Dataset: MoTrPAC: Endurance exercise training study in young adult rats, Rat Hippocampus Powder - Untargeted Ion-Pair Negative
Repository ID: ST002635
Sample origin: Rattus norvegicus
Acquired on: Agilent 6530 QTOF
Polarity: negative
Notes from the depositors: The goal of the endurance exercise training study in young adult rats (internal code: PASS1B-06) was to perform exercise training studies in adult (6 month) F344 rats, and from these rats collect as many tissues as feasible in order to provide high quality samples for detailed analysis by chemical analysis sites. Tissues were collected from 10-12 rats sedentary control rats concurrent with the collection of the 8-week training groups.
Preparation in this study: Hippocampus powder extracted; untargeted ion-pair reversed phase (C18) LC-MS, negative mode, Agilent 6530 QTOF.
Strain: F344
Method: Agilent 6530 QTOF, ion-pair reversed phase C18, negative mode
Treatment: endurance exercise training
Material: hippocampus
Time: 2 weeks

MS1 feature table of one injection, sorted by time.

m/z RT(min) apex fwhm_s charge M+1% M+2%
844.059 13.63 1.5e3 29 - - -
445.200 13.63 1.5e3 6 - - -
619.020 13.63 1.4e3 16 - - -
708.049 13.63 1.4e3 27 - - -
792.046 13.63 1.3e3 6 - - -
872.039 13.63 1.2e3 7 - - -
943.070 13.63 1.1e3 5 - - -
646.029 13.63 1.1e3 16 - - -
945.065 13.63 1.1e3 32 - - -
940.054 13.63 8.9e2 11 - - -
745.036 13.65 2.6e3 12 1 47 93
765.042 13.65 2.3e3 28 - - -
874.043 13.65 1.5e3 8 - - -
758.051 13.65 1.4e3 14 - - -
742.048 13.65 1.4e3 25 - - -
784.041 13.65 1.4e3 13 - - -
726.045 13.65 1.4e3 19 - - -
754.052 13.65 1.3e3 28 - - -
818.051 13.65 1.2e3 14 - - -
846.041 13.65 1.1e3 10 - - -
908.068 13.65 1.0e3 25 - - -
571.854 13.66 2.8e3 77 - - -
868.065 13.66 2.5e3 50 - - -
743.034 13.66 2.1e3 13 - - -
707.029 13.66 2.1e3 10 - - -
861.054 13.66 2.0e3 38 1 72 -
865.058 13.66 1.6e3 21 - - -
359.184 13.66 1.6e3 7 - - -
788.049 13.66 1.6e3 10 - - -
728.047 13.66 1.5e3 12 - - -
919.060 13.66 1.5e3 7 - - -
848.068 13.66 1.5e3 16 - - -
780.049 13.66 1.4e3 29 - - -
744.053 13.66 1.4e3 11 - - -
860.053 13.66 1.3e3 29 - - -
710.039 13.66 1.3e3 29 - - -
915.067 13.66 1.1e3 8 1 92 -
611.014 13.66 1.0e3 12 - - -
650.027 13.66 1.0e3 6 - - -
680.024 13.66 9.8e2 6 - - -
